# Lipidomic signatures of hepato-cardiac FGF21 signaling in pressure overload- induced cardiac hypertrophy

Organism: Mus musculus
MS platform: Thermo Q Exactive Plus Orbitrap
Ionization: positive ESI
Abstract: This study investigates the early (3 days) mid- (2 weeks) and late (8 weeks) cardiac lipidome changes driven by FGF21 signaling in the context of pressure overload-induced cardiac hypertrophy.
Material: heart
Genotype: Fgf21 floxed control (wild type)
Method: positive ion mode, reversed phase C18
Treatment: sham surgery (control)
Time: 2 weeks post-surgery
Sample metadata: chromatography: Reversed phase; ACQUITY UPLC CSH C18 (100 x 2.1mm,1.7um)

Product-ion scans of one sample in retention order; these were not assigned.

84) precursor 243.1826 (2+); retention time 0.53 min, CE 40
62.0608 (12);
81.0704 (16);
84.0813 (9);
102.0916 (100);
123.1168 (30);
193.1381 (10);
202.1069 (6);
243.1822 (56);
302.1952 (28);
424.3036 (5)

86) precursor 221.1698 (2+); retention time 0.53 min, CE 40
58.0660 (100);
62.0608 (21);
81.0704 (38);
84.0813 (16);
102.0916 (100);
123.1168 (66);
171.1250 (14);
221.1693 (73);
258.1694 (65);
302.1952 (15)

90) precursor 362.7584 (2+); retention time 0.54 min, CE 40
58.0660 (37);
81.0704 (18);
84.0813 (18);
102.0916 (60);
123.1168 (20);
140.1431 (11);
145.0493 (9);
202.1070 (20);
362.7581 (100);
541.3471 (6)

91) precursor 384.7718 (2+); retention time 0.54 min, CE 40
62.0609 (5);
81.0705 (15);
84.0813 (19);
102.0917 (100);
123.1169 (17);
128.1070 (5);
145.0493 (6);
202.1070 (14);
384.7711 (87);
585.3737 (7)

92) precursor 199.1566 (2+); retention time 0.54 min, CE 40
58.0660 (100);
74.0971 (19);
81.0704 (20);
84.0812 (6);
100.0759 (6);
123.1168 (31);
139.1229 (4);
140.1433 (4);
199.1566 (26);
258.1695 (44)

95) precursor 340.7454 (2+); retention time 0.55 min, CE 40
58.0660 (94);
81.0705 (21);
84.0813 (15);
90.9773 (10);
123.1170 (22);
140.1432 (14);
145.0493 (7);
202.1073 (24);
340.7450 (100);
541.3467 (5)

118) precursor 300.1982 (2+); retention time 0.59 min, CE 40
81.0704 (36);
84.0813 (24);
99.0443 (22);
102.0916 (88);
123.1169 (50);
145.0493 (19);
193.1381 (77);
202.1067 (33);
216.1225 (37);
300.1973 (100)

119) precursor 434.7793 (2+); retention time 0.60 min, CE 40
81.0704 (22);
84.0813 (25);
102.0916 (61);
123.1168 (26);
145.0493 (21);
202.1069 (43);
284.1839 (7);
334.7266 (22);
335.2282 (5);
434.7788 (100)

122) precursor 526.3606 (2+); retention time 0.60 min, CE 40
81.0704 (19);
84.0813 (39);
102.0916 (100);
123.1169 (22);
145.0493 (10);
184.1699 (6);
202.1068 (24);
284.1837 (6);
375.7650 (6);
526.3601 (78)

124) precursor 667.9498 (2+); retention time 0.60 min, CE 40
102.0917 (57);
123.1169 (13);
128.1069 (3);
145.0493 (7);
184.1695 (5);
202.1070 (17);
285.1804 (5);
517.3580 (4);
667.9498 (100);
1151.7234 (4)

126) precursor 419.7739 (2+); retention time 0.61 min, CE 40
81.0704 (25);
84.0813 (26);
99.0444 (10);
123.1169 (28);
140.1431 (11);
145.0493 (12);
202.1070 (30);
216.1226 (25);
312.7136 (26);
419.7736 (100)

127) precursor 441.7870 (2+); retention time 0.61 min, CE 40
81.0705 (20);
84.0813 (26);
102.0916 (49);
123.1168 (23);
145.0493 (10);
159.0650 (11);
202.1070 (25);
216.1227 (23);
334.7267 (23);
441.7865 (100)

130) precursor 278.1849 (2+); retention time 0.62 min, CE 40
58.0660 (100);
81.0703 (42);
99.0444 (32);
123.1169 (53);
166.0862 (56);
171.1253 (85);
196.1118 (36);
258.1700 (37);
260.2012 (43);
278.1877 (96)

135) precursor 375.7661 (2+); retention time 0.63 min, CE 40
81.0705 (15);
84.0813 (26);
102.0917 (46);
123.1169 (17);
145.0493 (13);
202.1071 (31);
285.1809 (7);
334.7267 (100);
335.2281 (19);
375.7659 (22)

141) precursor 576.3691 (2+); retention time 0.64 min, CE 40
81.0705 (16);
84.0813 (31);
102.0917 (43);
123.1168 (19);
145.0493 (20);
202.1070 (41);
284.1852 (6);
285.1794 (5);
476.3146 (6);
576.3685 (100)

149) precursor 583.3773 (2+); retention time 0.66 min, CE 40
81.0705 (16);
84.0813 (35);
99.0444 (9);
102.0917 (46);
123.1169 (22);
145.0493 (11);
159.0650 (11);
202.1070 (24);
216.1226 (22);
583.3759 (100)

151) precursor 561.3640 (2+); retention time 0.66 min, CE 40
81.0705 (18);
84.0813 (37);
123.1169 (25);
140.1432 (14);
145.0492 (14);
159.0650 (9);
202.1070 (32);
216.1227 (16);
495.3418 (11);
561.3632 (100)

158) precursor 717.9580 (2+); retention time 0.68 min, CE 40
99.0443 (4);
102.0917 (25);
123.1169 (13);
145.0494 (18);
184.1697 (4);
202.1070 (32);
284.1852 (5);
285.1801 (6);
517.3562 (4);
717.9584 (100)

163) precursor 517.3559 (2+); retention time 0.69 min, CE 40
81.0705 (16);
84.0813 (46);
102.0917 (50);
102.1280 (13);
123.1169 (20);
145.0495 (17);
202.1070 (35);
476.3155 (100);
476.8172 (23);
517.3549 (42)

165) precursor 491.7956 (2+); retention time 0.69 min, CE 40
81.0705 (29);
84.0813 (36);
99.0445 (15);
123.1169 (33);
145.0493 (25);
202.1071 (53);
216.1227 (24);
384.7345 (24);
391.7431 (23);
491.7947 (100)

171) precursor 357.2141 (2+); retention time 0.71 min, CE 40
68.8574 (30);
99.0444 (40);
123.1170 (50);
145.0494 (31);
159.0649 (49);
202.1074 (35);
216.1228 (71);
218.9842 (31);
250.1532 (100);
357.2133 (44)

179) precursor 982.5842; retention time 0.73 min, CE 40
76.9994 (39);
80.0089 (39);
84.0816 (100);
341.7530 (51);
982.5801 (98)

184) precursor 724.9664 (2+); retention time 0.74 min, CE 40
102.0917 (33);
123.1169 (14);
145.0494 (7);
159.0650 (8);
166.1584 (4);
202.1070 (16);
216.1227 (14);
285.1801 (6);
617.9062 (5);
724.9661 (100)

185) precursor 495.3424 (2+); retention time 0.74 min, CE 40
68.8510 (13);
73.0291 (28);
84.0813 (15);
89.0603 (15);
130.0863 (100);
133.0862 (11);
156.1019 (17);
202.1076 (18);
413.2637 (77);
495.3422 (80)

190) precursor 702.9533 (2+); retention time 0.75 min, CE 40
99.0444 (6);
102.0917 (6);
123.1169 (18);
140.1432 (9);
145.0492 (14);
202.1073 (23);
216.1234 (14);
636.9309 (7);
702.9536 (100);
1107.6942 (6)

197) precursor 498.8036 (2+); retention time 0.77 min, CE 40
81.0705 (38);
84.0813 (45);
99.0444 (25);
102.0917 (20);
123.1169 (39);
159.0649 (33);
202.1070 (40);
216.1226 (66);
391.7424 (53);
498.8025 (100)

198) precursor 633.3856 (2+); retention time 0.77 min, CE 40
99.0444 (11);
102.0916 (11);
123.1168 (22);
145.0493 (21);
159.0648 (10);
202.1069 (45);
216.1226 (21);
284.1849 (7);
533.3306 (7);
633.3845 (100)

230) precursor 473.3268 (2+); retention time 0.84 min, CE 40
73.0290 (15);
87.0445 (27);
89.0602 (100);
121.0648 (61);
133.0860 (48);
165.0912 (18);
177.1121 (19);
233.1891 (18);
277.2151 (22);
816.4893 (21)

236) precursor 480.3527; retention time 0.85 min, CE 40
60.0816 (67);
61.0663 (48);
68.9068 (40);
88.1126 (100);
102.1280 (91);
171.0487 (46);
196.8340 (52);
197.9640 (50);
282.0887 (58)

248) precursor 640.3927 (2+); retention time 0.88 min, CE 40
99.0444 (15);
102.0916 (12);
115.0391 (11);
123.1169 (23);
145.0494 (10);
159.0650 (21);
202.1070 (25);
216.1227 (41);
533.3317 (14);
640.3922 (100)

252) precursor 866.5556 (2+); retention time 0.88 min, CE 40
123.1168 (30);
145.0493 (26);
159.0649 (17);
166.1586 (12);
184.1694 (17);
202.1069 (55);
216.1227 (33);
284.1854 (8);
285.1808 (26);
866.5487 (100)

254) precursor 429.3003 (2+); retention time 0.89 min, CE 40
69.0601 (53);
71.1123 (35);
89.0601 (100);
93.0705 (35);
96.5863 (38);
102.1282 (35);
121.0649 (64);
133.0856 (67);
390.4267 (36);
640.2364 (35)

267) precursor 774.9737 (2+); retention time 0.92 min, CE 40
123.1170 (16);
145.0495 (15);
159.0640 (7);
202.1070 (35);
216.1225 (15);
284.1843 (6);
285.1795 (7);
485.2834 (6);
667.9203 (5);
774.9712 (100)

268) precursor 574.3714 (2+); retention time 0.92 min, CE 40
81.0704 (38);
84.0813 (79);
102.0918 (17);
123.1173 (23);
145.0496 (35);
202.1080 (54);
216.1225 (25);
533.3303 (100);
533.8372 (21);
574.3688 (27)

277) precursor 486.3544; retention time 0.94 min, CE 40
88.1126 (100)

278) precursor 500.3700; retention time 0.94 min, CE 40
60.0816 (8);
102.1280 (100)

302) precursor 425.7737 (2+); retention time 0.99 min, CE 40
81.0704 (21);
84.0813 (27);
123.1169 (21);
145.0492 (11);
184.1329 (13);
202.1070 (29);
284.6822 (13);
285.1811 (7);
384.7342 (15);
425.7733 (100)

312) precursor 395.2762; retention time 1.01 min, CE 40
50.9149 (3);
58.0658 (5);
67.0547 (3);
69.0711 (3);
81.0704 (5);
123.1168 (3);
202.1070 (5);
225.7400 (3);
395.2758 (100)

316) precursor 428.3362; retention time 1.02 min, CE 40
59.0612 (72);
88.1124 (100);
101.8596 (25);
102.1280 (45);
271.1546 (72);
324.2655 (32);
383.2754 (30);
401.7453 (28);
428.3368 (97)

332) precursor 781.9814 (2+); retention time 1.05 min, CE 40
123.1169 (20);
145.0493 (11);
159.0649 (14);
202.1072 (24);
216.1228 (32);
285.1809 (8);
298.2014 (8);
574.3668 (7);
674.9236 (10);
781.9797 (100)

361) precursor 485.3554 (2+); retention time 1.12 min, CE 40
68.5711 (14);
71.0863 (25);
85.1017 (14);
89.0602 (100);
121.0648 (44);
133.0858 (59);
165.0912 (18);
177.1120 (22);
291.2310 (21);
359.2057 (29)

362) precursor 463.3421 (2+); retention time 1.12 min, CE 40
68.5501 (40);
71.0860 (22);
73.0290 (26);
87.0443 (12);
88.1125 (16);
89.0601 (100);
96.5879 (22);
133.0858 (54);
177.1120 (30);
221.1384 (19)

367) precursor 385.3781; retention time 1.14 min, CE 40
67.0547 (34);
88.1126 (100);
297.2949 (28);
302.2867 (30)

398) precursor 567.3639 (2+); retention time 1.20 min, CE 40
81.0704 (29);
84.0813 (51);
102.0918 (11);
123.1168 (31);
145.0493 (30);
202.1069 (54);
284.1848 (8);
285.1806 (11);
526.3251 (21);
567.3628 (100)

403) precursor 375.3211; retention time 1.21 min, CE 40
99.0436 (100);
220.0622 (99);
250.9098 (99)

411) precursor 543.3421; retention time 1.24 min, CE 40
59.0612 (100)

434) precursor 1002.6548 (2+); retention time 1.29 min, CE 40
184.0724 (45);
459.2481 (22);
478.3252 (13);
496.3389 (13);
518.3213 (59);
754.9983 (16);
1002.6465 (100);
1405.8695 (14);
1901.1866 (33);
1902.1991 (12)

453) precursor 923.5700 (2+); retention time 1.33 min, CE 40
145.0486 (28);
159.0644 (35);
166.1582 (13);
202.1073 (75);
216.1228 (83);
285.1805 (31);
298.2008 (17);
716.4635 (19);
817.0024 (20);
923.5656 (100)

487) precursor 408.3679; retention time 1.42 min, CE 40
52.3959 (78);
57.2550 (67);
77.4914 (74);
88.1125 (100);
125.1809 (69);
162.2601 (72);
179.3043 (80);
227.6308 (76);
363.3074 (88)

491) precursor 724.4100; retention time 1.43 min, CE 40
88.1125 (100)

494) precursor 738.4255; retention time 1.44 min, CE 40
60.0815 (5);
85.1016 (7);
102.1280 (100)

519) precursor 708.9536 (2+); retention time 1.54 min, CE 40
99.0445 (5);
102.0916 (6);
123.1168 (18);
145.0493 (24);
202.1069 (44);
228.1234 (5);
284.1856 (7);
285.1809 (7);
667.9117 (18);
708.9526 (100)

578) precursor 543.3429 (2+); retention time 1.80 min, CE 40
86.0970 (23);
104.1073 (100);
154.9417 (5);
180.9579 (8);
198.9677 (9);
216.9769 (4);
506.3596 (5);
513.8104 (7);
543.3453 (36);
982.5687 (5)

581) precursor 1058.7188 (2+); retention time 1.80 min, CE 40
184.0729 (88);
262.9573 (14);
506.3604 (24);
508.3207 (14);
524.3687 (17);
797.0364 (14);
1058.7146 (100);
2013.3479 (26);
2014.3062 (45);
2015.3210 (35)

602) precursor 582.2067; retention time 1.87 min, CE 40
57.0705 (67);
60.0814 (57);
86.9438 (60);
104.1072 (100)

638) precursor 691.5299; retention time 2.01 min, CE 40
75.0376 (2);
163.9187 (3);
223.0177 (2);
616.2138 (3);
691.5282 (100)

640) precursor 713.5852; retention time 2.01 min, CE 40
59.8271 (77);
75.8579 (70);
90.2551 (79);
92.2964 (94);
97.9402 (84);
102.6113 (77);
106.1829 (91);
201.6353 (80);
221.7501 (81);
341.8564 (100)

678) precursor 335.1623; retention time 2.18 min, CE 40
52.0504 (72);
56.9657 (66);
91.0865 (65);
102.1282 (82);
227.7803 (100);
227.8045 (81)

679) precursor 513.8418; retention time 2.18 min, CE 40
88.1125 (61);
89.0604 (100);
132.9190 (40);
160.1550 (38);
223.8954 (37);
248.1956 (41);
300.7929 (45);
395.4055 (38)

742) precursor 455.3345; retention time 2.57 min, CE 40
51.4571 (2);
51.8323 (1);
68.5478 (7);
85.6257 (2);
95.3344 (1);
96.5887 (1);
130.5748 (2);
138.0139 (2);
228.7478 (2);
455.3324 (100)

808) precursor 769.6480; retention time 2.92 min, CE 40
128.1215 (100);
185.9500 (90);
205.8214 (87);
336.0398 (82)

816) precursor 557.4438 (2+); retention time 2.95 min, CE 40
112.0282 (17);
131.0016 (11);
149.0120 (16);
223.0486 (9);
245.1583 (5);
323.2254 (11);
341.2352 (27);
359.2454 (6);
378.2881 (100);
378.7906 (23)

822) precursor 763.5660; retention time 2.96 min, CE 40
53.0364 (31);
113.9668 (33);
388.6888 (34);
633.4991 (58);
763.5671 (100)

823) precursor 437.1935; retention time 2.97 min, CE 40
69.0708 (4);
89.0604 (4);
195.9133 (4);
203.1705 (4);
260.0477 (4);
437.1909 (100)

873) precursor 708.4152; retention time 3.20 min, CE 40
88.1125 (100)

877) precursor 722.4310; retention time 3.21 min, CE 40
60.0816 (8);
85.1017 (4);
102.1280 (100)

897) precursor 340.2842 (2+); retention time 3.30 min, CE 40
58.0660 (71);
81.0705 (25);
84.0813 (13);
102.0916 (19);
123.1169 (32);
140.1432 (9);
258.1694 (27);
283.2624 (38);
340.2842 (100);
397.3045 (9)

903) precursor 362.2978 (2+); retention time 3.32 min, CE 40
58.0660 (7);
62.0608 (10);
81.0704 (24);
84.0813 (14);
102.0916 (100);
123.1168 (30);
283.2622 (32);
302.1951 (15);
340.3202 (23);
362.2967 (94)

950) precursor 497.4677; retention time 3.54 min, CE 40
88.1126 (100)

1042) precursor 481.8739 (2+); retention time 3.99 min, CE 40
81.0704 (25);
84.0813 (22);
102.0916 (31);
123.1169 (26);
140.1430 (14);
145.0494 (11);
202.1068 (27);
283.2621 (31);
340.3199 (28);
481.8722 (100)

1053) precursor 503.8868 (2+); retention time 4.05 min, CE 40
81.0704 (25);
84.0812 (23);
88.1125 (11);
102.0916 (100);
123.1170 (23);
202.1071 (18);
283.2624 (26);
340.3197 (28);
503.8851 (96);
823.6029 (10)

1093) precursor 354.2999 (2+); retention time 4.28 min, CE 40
58.0660 (60);
59.0499 (14);
81.0704 (23);
102.0917 (20);
103.0755 (42);
123.1168 (29);
258.1696 (30);
311.2936 (30);
354.2992 (100);
368.3516 (19)

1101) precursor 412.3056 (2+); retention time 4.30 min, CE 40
81.0704 (26);
84.0813 (13);
102.0918 (23);
123.1168 (32);
145.0497 (32);
202.1070 (42);
283.2624 (31);
340.3211 (19);
412.3043 (100);
540.4227 (10)

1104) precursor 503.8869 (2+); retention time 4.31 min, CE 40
81.0704 (22);
84.0813 (31);
102.0916 (31);
123.1168 (22);
145.0493 (12);
184.1691 (11);
202.1069 (24);
283.2622 (32);
340.3201 (31);
503.8851 (100)

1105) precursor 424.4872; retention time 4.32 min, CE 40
57.0706 (6);
88.1125 (7);
89.0602 (4);
102.0913 (2);
133.0851 (2);
228.2682 (6);
239.1483 (3);
284.2635 (2);
342.3260 (4);
424.4857 (100)

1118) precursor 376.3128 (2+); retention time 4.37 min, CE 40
57.0707 (7);
62.0608 (9);
81.0704 (23);
84.0812 (16);
102.0917 (96);
123.1167 (31);
302.1946 (12);
311.2937 (30);
368.3512 (23);
376.3128 (100)

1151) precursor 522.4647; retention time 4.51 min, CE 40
88.1126 (100);
98.9846 (3)

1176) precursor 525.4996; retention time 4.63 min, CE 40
88.1126 (100)

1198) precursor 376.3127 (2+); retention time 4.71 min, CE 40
58.0660 (17);
81.0704 (26);
102.0916 (35);
123.1169 (21);
145.0496 (19);
202.1069 (32);
311.2934 (48);
326.2683 (49);
368.3514 (27);
376.3125 (100)

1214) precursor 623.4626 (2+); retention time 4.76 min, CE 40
91.0548 (100);
93.0702 (43);
95.0860 (88);
102.0917 (72);
117.0696 (42);
123.1169 (96);
145.0495 (60);
202.1072 (86);
283.2632 (68);
340.3206 (64)

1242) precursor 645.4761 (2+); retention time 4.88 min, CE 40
95.0860 (4);
102.0917 (66);
123.1169 (15);
145.0494 (5);
202.1071 (10);
283.2622 (16);
284.1854 (6);
340.3201 (22);
645.4761 (100);
868.5483 (5)

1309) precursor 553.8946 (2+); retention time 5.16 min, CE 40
81.0704 (25);
84.0813 (23);
102.0917 (30);
123.1167 (24);
145.0493 (44);
202.1069 (70);
283.2620 (27);
340.3203 (35);
553.8936 (100);
823.6030 (12)

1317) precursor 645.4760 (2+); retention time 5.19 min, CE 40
102.0916 (21);
123.1168 (16);
145.0494 (8);
184.1691 (12);
202.1070 (17);
283.2624 (21);
285.1800 (6);
340.3203 (23);
645.4756 (100);
868.5547 (6)

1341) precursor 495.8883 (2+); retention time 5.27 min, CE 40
81.0705 (18);
84.0813 (15);
102.0917 (23);
123.1169 (21);
140.1432 (11);
145.0493 (10);
202.1073 (22);
311.2935 (21);
368.3516 (23);
495.8882 (100)

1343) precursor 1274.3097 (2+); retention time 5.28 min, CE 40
184.0731 (35);
502.3278 (17);
550.3286 (31);
551.3281 (7);
951.0677 (5);
1133.6804 (6);
1134.1810 (11);
1167.7266 (5);
1274.3092 (100);
1998.2766 (11)

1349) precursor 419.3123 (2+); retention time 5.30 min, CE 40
81.0704 (27);
84.0812 (18);
102.0917 (32);
123.1167 (40);
159.0650 (24);
216.1229 (49);
283.2628 (39);
312.2520 (29);
340.3199 (24);
419.3123 (100)

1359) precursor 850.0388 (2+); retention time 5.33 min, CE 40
124.9999 (37);
163.0144 (19);
184.0731 (100);
367.1949 (17);
502.3262 (45);
550.3257 (28);
621.4869 (20);
709.4281 (18);
832.5816 (12);
850.0391 (39)

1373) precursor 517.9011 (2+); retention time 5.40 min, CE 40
81.0704 (22);
84.0812 (19);
102.0916 (100);
123.1170 (18);
145.0493 (8);
202.1068 (13);
311.2935 (23);
368.3519 (25);
517.9006 (83);
851.6314 (8)

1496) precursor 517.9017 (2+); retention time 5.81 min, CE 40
81.0704 (23);
84.0812 (37);
102.0916 (32);
123.1167 (24);
145.0492 (15);
184.1690 (14);
202.1069 (31);
311.2932 (32);
368.3509 (31);
517.9009 (100)

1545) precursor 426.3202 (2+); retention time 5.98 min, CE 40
81.0705 (22);
84.0812 (20);
102.0914 (23);
123.1167 (30);
145.0494 (23);
202.1066 (32);
311.2929 (27);
326.2675 (100);
326.7693 (21);
426.3233 (22)

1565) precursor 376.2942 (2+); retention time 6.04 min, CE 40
73.0290 (43);
81.0704 (33);
84.0813 (25);
102.0916 (27);
123.1170 (44);
130.0861 (89);
283.2624 (44);
340.3203 (38);
376.2940 (100);
540.4247 (19)

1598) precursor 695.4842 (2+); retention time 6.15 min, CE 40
99.0448 (5);
102.0917 (21);
123.1168 (13);
145.0492 (31);
202.1070 (49);
283.2623 (25);
284.1857 (6);
340.3200 (26);
695.4833 (100);
1106.7761 (6)

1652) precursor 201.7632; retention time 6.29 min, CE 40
68.4146 (93);
68.4185 (100);
95.3069 (46);
111.1550 (45);
122.8649 (39);
128.1431 (43)

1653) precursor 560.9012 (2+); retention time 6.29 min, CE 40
81.0705 (19);
84.0814 (34);
102.0917 (43);
123.1168 (31);
202.1071 (20);
216.1230 (31);
283.2622 (34);
340.3203 (33);
453.8419 (19);
560.9018 (100)

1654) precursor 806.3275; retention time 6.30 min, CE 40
60.0816 (5);
71.0737 (3);
86.0969 (25);
98.9845 (3);
124.9998 (18);
184.0730 (100)

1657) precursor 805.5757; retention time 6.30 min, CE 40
124.9997 (51);
184.0734 (100);
230.1222 (52);
483.7307 (52)

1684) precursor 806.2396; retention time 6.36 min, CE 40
60.0816 (5);
71.0737 (3);
86.0970 (23);
98.9845 (3);
124.9999 (17);
184.0731 (100)

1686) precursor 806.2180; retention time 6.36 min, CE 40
60.0816 (5);
71.0736 (3);
86.0970 (24);
98.9846 (3);
124.9998 (16);
184.0730 (100)

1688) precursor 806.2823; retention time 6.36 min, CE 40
60.0816 (5);
71.0737 (3);
86.0970 (25);
98.9845 (3);
124.9999 (17);
184.0731 (100)

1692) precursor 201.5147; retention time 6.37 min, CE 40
73.8380 (87);
78.2500 (77);
81.8352 (85);
122.9619 (87);
131.8606 (100);
148.3652 (94);
161.6479 (85)
